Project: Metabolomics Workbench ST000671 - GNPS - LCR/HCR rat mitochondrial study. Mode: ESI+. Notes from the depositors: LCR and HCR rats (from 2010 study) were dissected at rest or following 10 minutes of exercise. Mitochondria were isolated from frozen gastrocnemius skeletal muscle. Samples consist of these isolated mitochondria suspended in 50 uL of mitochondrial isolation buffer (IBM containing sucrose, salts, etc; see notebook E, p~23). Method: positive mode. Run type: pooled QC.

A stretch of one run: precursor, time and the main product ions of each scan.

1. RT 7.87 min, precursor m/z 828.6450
197.0805 299
264.2653 71
645.4876 518
666.6174 84
666.6559 337
768.5097 121
769.4656 453
793.6085 399
811.6074 93
828.6454 999

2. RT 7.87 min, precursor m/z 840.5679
89.0528 10
184.0667 32
277.2174 26
782.5495 59
823.5307 75
823.5539 15
840.5714 999

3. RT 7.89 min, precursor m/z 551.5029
71.0886 19
493.3210 33
551.5043 999

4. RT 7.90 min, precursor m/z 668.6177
100.1139 272
131.0796 43
266.2907 41
385.2738 853
385.3114 25
651.5189 65
668.6154 999

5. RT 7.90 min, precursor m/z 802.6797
184.0646 119
184.0837 119
622.6096 292
640.6300 999
661.6036 225

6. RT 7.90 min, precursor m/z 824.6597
184.0698 28
579.5271 66
683.5929 36
824.6526 999

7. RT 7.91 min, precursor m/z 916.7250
165.0958 28
429.3759 999
652.5641 37
821.4703 173
881.5417 65
916.7220 808

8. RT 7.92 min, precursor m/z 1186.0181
591.4963 321
615.5475 21
617.5084 999
1186.0217 288

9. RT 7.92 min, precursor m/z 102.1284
58.0669 23
60.0480 185
60.0845 172
102.1300 999

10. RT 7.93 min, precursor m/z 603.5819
464.4419 28
464.4632 28
530.4915 96
603.5798 999

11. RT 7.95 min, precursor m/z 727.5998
59.0632 142
100.1109 45
727.6070 999

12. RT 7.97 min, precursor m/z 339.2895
121.1009 139
158.9933 40
159.0298 80
180.9775 128
219.0259 187
256.9608 355
339.2930 999

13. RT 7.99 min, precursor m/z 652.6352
59.0610 43
353.2729 105
379.2857 435
652.6323 999

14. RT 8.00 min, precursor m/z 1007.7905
413.2675 758
617.5098 999
617.5934 58
625.5116 59
657.4421 36
664.4616 24
837.6804 41
989.8360 44
999.1586 30

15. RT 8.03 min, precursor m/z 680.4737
59.0622 27
439.2038 50
495.2691 329
551.3262 208
607.3998 379
663.4500 999
663.4893 61

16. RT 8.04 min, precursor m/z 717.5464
184.0700 999

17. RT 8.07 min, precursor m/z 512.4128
177.1106 159
271.1506 147
327.2011 432
327.2159 54
512.4088 999

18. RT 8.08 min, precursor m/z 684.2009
147.0629 29
221.0836 50
266.9946 55
281.0492 49
295.1032 78
341.0205 147
355.0705 163
400.9861 29
429.0849 249
684.1992 999

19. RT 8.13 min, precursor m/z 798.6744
149.0222 243
183.0643 166
279.1570 171
341.2007 101
391.2832 999
618.6313 102
755.4962 113
780.6676 343
781.5820 114
798.6780 154

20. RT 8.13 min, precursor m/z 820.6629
184.0724 114
385.2926 14
429.2483 106
700.4836 77
820.6611 999

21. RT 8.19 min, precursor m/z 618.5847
88.1124 268
545.5026 999

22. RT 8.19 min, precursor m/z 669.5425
669.3616 63
669.4195 999
669.5268 460
669.5532 935
669.6162 40

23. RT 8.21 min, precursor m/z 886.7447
184.0677 73
630.6237 81
648.6517 55
869.6005 442
886.7514 999

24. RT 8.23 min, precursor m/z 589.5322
59.0596 151
59.0674 999
516.4775 669

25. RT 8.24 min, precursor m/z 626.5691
88.1169 38
100.1076 41
313.2680 90
325.2708 46
339.2928 225
341.3080 134
353.3028 120
591.5311 999
609.5449 94
626.5714 455

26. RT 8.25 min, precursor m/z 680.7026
383.1406 24
439.2056 62
495.2690 247
551.3258 264
607.3907 336
663.4496 999
680.7108 37

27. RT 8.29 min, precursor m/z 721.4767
184.0710 73
451.2065 33
579.5311 25
580.5225 59
580.5552 132
606.5519 47
632.3945 100
651.5280 183
651.5545 26
721.4830 999

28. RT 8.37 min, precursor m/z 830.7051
184.0724 475
197.0825 211
533.4158 176
647.4930 402
650.6363 432
650.6605 190
668.6533 999
771.4888 443
795.6311 198
813.6370 247

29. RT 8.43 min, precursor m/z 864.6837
627.5282 14
664.4540 21
782.5319 15
806.6072 8
812.4682 16
864.6771 999

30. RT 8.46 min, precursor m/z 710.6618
88.1134 738
184.0759 407
603.5220 233
605.5834 97
628.5328 416
658.3858 122
693.4657 999
710.6638 506

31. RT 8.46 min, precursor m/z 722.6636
100.1151 113
604.5887 108
605.5963 161
607.5653 214
632.3878 85
652.5500 98
662.4932 104
662.5245 122
687.5807 89
722.6693 999

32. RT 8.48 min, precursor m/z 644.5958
89.0651 34
177.1133 67
459.2737 290
644.6002 999

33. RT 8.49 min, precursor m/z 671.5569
88.1139 7
671.5563 999

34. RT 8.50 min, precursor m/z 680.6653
383.3138 182
407.3168 155
495.2614 294
551.3321 229
575.5079 332
603.5525 72
607.3817 126
607.3998 131
663.4573 999
680.6722 114

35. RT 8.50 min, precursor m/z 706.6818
184.0707 44
618.3967 108
633.3503 109
706.6775 999

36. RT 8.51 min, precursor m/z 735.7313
88.1131 162
184.0745 185
185.0777 40
264.2740 42
618.6091 60
630.6288 105
648.6340 82
658.4132 37
660.4211 37
735.7327 999

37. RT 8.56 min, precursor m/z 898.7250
88.1133 55
761.5000 35
793.6141 91
811.6033 164
813.5070 50
838.6913 53
840.6972 33
840.7245 37
881.6579 31
898.7250 999

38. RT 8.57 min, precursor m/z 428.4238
57.0754 105
73.0382 80
88.1135 688
100.1138 791
102.1282 999
121.0661 461
221.1437 208
271.1505 594
271.1623 479
299.1490 241

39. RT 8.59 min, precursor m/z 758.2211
147.0661 17
221.0846 42
281.0506 179
326.9662 18
341.0158 82
355.0719 51
415.0382 40
429.0872 84
503.1084 129
758.2193 999

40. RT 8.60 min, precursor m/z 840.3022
184.0807 381
623.4976 240
656.6157 411
840.3103 999

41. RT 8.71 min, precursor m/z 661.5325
439.3677 19
461.3666 98
661.5278 999

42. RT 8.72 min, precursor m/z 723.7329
551.3279 363
607.3860 839
608.5651 712
608.5859 585
663.4422 611
663.4702 850
663.5336 451
706.4789 411
706.5161 671
723.7257 999

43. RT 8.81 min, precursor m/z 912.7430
88.0758 8
88.1136 69
102.1280 12
597.4938 145
599.4929 25
621.4851 15
816.3152 8
852.5730 43
877.7304 328
912.7468 999

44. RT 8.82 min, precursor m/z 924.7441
100.1102 76
100.1206 15
864.5933 17
924.7440 999

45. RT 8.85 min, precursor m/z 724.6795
83.0901 28
100.1131 241
133.0862 56
581.3515 50
608.3869 51
633.6343 153
664.4552 290
706.4349 65
707.5098 346
724.6840 999

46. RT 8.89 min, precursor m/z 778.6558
221.0475 177
385.2739 73
425.3250 77
473.3263 120
637.5014 125
725.6161 143
743.6147 752
761.5965 132
761.6376 78
778.6516 999

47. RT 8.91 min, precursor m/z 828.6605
100.1142 56
184.0713 25
341.3304 28
415.2542 31
645.4655 114
645.4917 172
769.4489 52
769.4732 295
810.6168 21
828.6575 999

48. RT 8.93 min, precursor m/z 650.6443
252.2670 56
264.2701 295
282.2812 49
563.4052 34
614.6203 115
632.6299 999
650.6409 355

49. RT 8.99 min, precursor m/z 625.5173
625.2635 26
625.3149 114
625.3356 9
625.3900 999
625.5192 870

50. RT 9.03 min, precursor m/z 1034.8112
310.3091 19
341.3036 38
601.5103 13
627.5327 364
651.5446 20
939.5872 21
1017.7406 25
1017.9027 17
1028.9629 11
1034.8079 999

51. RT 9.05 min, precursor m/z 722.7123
59.0642 83
184.0722 31
452.2251 36
581.5372 101
607.5638 305
704.6738 91
704.7100 32
705.4363 56
705.4806 40
722.7125 999

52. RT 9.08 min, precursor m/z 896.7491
100.1104 218
184.0784 221
197.0831 395
627.5575 999
713.6261 387
809.5952 929
835.5992 315
861.6725 426
879.7097 215
896.7612 597

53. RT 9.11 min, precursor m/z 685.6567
411.3416 414
412.3495 356
439.3787 259
440.3833 720
467.4078 471
468.4111 999
495.4356 217
496.4444 414
524.4773 272
530.4644 239

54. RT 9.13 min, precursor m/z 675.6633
360.3519 219
640.6285 999
658.6370 28
675.6638 117

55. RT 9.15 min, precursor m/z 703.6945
184.0749 55
313.1628 30
343.2729 23
344.2581 31
703.6949 999

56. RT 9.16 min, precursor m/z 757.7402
55.0579 6
83.0868 17
100.1131 242
337.2420 51
338.2480 34
397.2924 7
697.5873 97
755.3195 6
757.7433 999

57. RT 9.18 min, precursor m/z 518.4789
100.1155 152
123.1153 11
518.4780 999

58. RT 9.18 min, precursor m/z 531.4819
88.1106 11
123.1177 51
449.3558 24
531.4887 999

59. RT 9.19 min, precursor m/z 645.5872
98.9839 463
133.0820 752
281.1849 468
459.2923 665
460.2715 999
463.3683 802
463.4002 200
585.3884 676
628.3927 233
628.4794 467

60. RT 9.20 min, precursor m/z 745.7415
88.0775 73
88.1133 257
184.0728 32
604.5275 54
640.6174 14
680.6125 14
685.6212 15
745.7327 999

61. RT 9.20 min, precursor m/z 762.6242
184.0735 220
343.2625 33
621.4965 22
680.6195 999
702.5976 29
745.5494 24

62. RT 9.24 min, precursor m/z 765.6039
88.1146 27
102.1252 20
102.1357 18
580.5411 204
624.5060 192
680.6201 749
683.6368 117
703.6053 69
765.5950 999

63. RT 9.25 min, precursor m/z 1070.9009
413.2660 897
414.2718 20
663.4526 37
680.6204 999
1034.9446 27
1070.8932 853

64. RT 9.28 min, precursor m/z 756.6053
184.0727 19
337.2400 183
355.2614 13
365.1366 15
397.2901 43
416.3116 23
696.5854 237
696.6374 16
697.4442 10
756.6059 999

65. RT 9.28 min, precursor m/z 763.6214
184.0725 442
185.0684 50
185.0793 49
464.3835 74
466.4019 99
622.4759 71
664.4689 59
680.6021 74
681.6188 999
703.6035 88

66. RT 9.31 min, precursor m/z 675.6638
360.3532 152
640.6289 999
658.6436 29
675.6672 155

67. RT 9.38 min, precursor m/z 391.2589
71.0879 36
149.0232 999
167.0330 166
254.9105 39
261.1491 70
279.1574 88

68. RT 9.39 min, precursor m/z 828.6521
86.0956 74
293.1764 102
509.4383 134
645.4538 151
645.4855 404
769.4719 999
817.6223 170
828.6515 861

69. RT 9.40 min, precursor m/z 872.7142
184.0745 141
578.5217 17
872.7158 999

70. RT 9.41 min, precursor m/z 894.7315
83.0876 7
100.1132 102
891.8936 5
894.7303 999

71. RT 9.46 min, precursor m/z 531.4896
123.1191 7
471.2182 60
531.4872 999

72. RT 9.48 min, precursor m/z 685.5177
175.1468 23
197.0813 168
295.1410 20
356.0814 22
612.5870 57
685.5212 999

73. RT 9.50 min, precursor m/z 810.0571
83.0843 168
88.1138 173
184.0754 999
184.0820 843
185.0831 876
758.6020 760

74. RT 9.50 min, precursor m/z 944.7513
491.3725 201
501.3954 82
599.5011 164
742.6086 44
759.6324 73
771.6115 44
781.6337 65
788.6361 89
799.6692 91
944.7535 999

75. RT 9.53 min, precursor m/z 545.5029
123.1165 53
219.1032 29
365.1384 34
414.2525 24
425.1431 33
472.4150 26
485.3577 65
508.9716 36
543.7661 55
545.5024 999

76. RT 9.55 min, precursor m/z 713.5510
197.0810 224
439.3838 143
440.3934 249
467.4049 118
495.4403 223
496.4389 163
517.9702 166
518.4653 83
580.5195 110
713.5486 999

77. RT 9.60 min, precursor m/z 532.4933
133.0864 102
143.0159 69
177.1116 70
233.1888 102
277.2180 209
329.2159 107
403.2341 295
515.3593 999
515.4106 316
532.4960 784

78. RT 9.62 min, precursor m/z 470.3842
88.1142 190
284.1758 51
470.3841 999

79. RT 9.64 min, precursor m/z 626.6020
85.0662 28
184.0733 54
236.1291 31
353.3402 999
367.3503 58
367.3662 38
381.3737 59
507.5099 520
507.5512 68
626.6083 841

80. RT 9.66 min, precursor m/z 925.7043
656.4979 49
740.5906 147
769.5959 465
779.6149 265
780.6187 384
781.6206 90
825.6227 571
879.7097 233
879.7643 60
925.7109 999

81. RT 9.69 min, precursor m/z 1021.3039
59.0619 43
264.2738 39
604.6102 30
620.6026 15
651.5228 16
652.5247 32
960.7134 38
1021.2939 999

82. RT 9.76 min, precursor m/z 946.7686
491.3671 65
493.3892 90
601.5200 134
677.5653 42
726.6093 45
761.6355 56
761.6619 38
790.6537 100
801.6818 75
946.7682 999

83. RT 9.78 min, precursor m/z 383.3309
79.0570 27
88.1162 57
102.1254 15
165.0898 19
262.9407 86
271.1538 25
322.9875 160
339.0044 97
365.3181 101
383.3288 999

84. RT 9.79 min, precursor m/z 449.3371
59.0630 248
388.9908 48
449.3344 999

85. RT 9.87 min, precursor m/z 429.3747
88.1169 18
89.0655 18
165.0881 49
429.3693 999

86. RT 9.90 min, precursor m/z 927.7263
658.5160 83
727.5817 92
742.6030 137
771.6109 600
781.6292 54
782.6361 163
783.6531 86
827.6349 271
881.7220 209
927.7250 999

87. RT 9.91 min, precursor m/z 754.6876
203.1127 47
481.4246 72
495.4290 257
509.4563 366
523.4568 75
537.4930 153
551.4969 39
559.5223 127
737.5087 179
754.6872 999

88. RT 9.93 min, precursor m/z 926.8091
83.0856 13
88.1111 8
100.1146 43
926.8150 999

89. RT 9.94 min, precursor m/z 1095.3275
651.5356 48
1021.9209 80
1077.9883 62
1095.3168 999

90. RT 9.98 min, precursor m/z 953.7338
100.1158 11
768.6005 30
796.6196 45
797.6162 188
808.6595 45
846.5679 47
853.6575 78
876.5641 132
953.7391 999

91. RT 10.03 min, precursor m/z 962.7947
59.0608 47
575.5118 44
600.5085 45
623.5125 34
877.7086 212
902.7294 512
904.7202 183
904.7327 96
945.8029 42
962.8008 999

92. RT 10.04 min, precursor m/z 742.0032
551.5049 27
577.8500 397
659.9238 29
659.9448 71
668.6589 27
742.0090 999

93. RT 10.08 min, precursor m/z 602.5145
88.1155 940
212.1172 182
455.3486 267
537.2676 290
602.5139 999

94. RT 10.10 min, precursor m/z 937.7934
59.0629 37
575.5165 15
806.5480 12
806.5761 12
852.7022 168
852.7281 136
877.7160 20
937.7913 999

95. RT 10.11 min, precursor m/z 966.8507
88.0720 207
88.1134 999
100.1122 413
374.2342 142
429.3581 342
431.3882 152
579.5190 265
826.7104 528

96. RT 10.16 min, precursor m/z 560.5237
123.1136 62
277.2252 23
560.5210 999

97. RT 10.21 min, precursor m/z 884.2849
579.8250 418
580.8215 126
580.8368 93
581.8335 71
610.8597 59
611.8809 229
612.8881 59
613.9025 89
877.7376 88
884.2816 999

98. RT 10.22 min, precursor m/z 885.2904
563.4996 50
580.8270 369
581.8340 324
582.8418 35
611.5196 32
612.8784 126
612.8994 128
613.8917 170
625.5317 34
885.2872 999

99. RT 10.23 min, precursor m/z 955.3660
83.0843 98
100.1127 999
903.5683 162

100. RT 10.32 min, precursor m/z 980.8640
100.1122 63
635.5475 37
655.4850 41
697.5056 30
895.7096 23
923.3161 16
945.7837 35
963.7256 280
977.6639 17
980.8639 999

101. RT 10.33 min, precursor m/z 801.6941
184.0735 15
801.6934 999

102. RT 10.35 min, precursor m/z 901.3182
579.5233 79
596.8533 134
597.8654 83
600.5083 50
601.5167 999
602.5179 103
603.5350 510
627.5222 61
883.7700 184
901.3210 333

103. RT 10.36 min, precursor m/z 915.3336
609.8659 46
610.8723 440
611.8796 447
612.8839 273
613.8902 96
614.8928 22
915.3318 999

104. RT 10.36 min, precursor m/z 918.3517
612.8854 118
613.8911 999
614.8953 100
918.3514 798

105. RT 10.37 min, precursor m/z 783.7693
86.0982 7
184.0734 112
185.0762 13
644.6239 29
701.6376 6
710.6791 69
724.4918 6
783.7676 999

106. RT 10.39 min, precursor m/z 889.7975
592.5432 68
879.7030 250
879.7446 999

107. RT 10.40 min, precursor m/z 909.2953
604.8328 153
605.8413 218
606.8508 174
607.8475 192
608.8679 136
609.8464 18
609.8696 62
610.8723 109
611.8886 52
909.2926 999

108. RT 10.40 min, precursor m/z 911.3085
605.8353 19
606.8474 256
607.8508 298
608.8581 242
609.8611 226
610.8701 147
611.8809 107
612.8879 58
613.8915 33
911.3060 999

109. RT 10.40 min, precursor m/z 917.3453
611.8787 145
612.8836 999
613.8909 687
614.8953 83
917.3430 754

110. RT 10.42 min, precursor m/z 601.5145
601.3047 40
601.3843 40
601.4663 170
601.5178 999
601.5573 120

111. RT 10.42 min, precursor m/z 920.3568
612.8811 12
613.8921 213
614.8955 456
615.8980 541
616.9011 28
920.3536 999

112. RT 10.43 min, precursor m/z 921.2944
613.8895 32
614.8961 101
615.8974 177
616.8995 118
632.8672 8
921.2992 999

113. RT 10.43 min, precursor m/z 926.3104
578.5109 16
580.5428 58
603.5252 27
603.5464 21
604.5419 62
605.5424 22
625.5128 16
627.5337 17
629.5688 25
926.3156 999

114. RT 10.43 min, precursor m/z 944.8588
88.0800 7
88.1123 107
100.1090 49
944.8575 999

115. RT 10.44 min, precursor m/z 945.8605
88.0780 11
88.1138 104
89.1189 17
100.1115 18
945.8611 999

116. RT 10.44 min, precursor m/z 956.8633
59.0610 32
59.0652 24
100.1156 65
609.5021 30
699.5206 152
939.7617 121
939.7897 38
956.8585 999

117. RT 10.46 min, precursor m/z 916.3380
610.8757 52
611.8792 573
612.8863 497
613.8934 224
614.8951 19
916.3392 999

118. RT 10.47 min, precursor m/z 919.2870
612.8870 68
613.8918 742
614.8946 999
615.8992 76
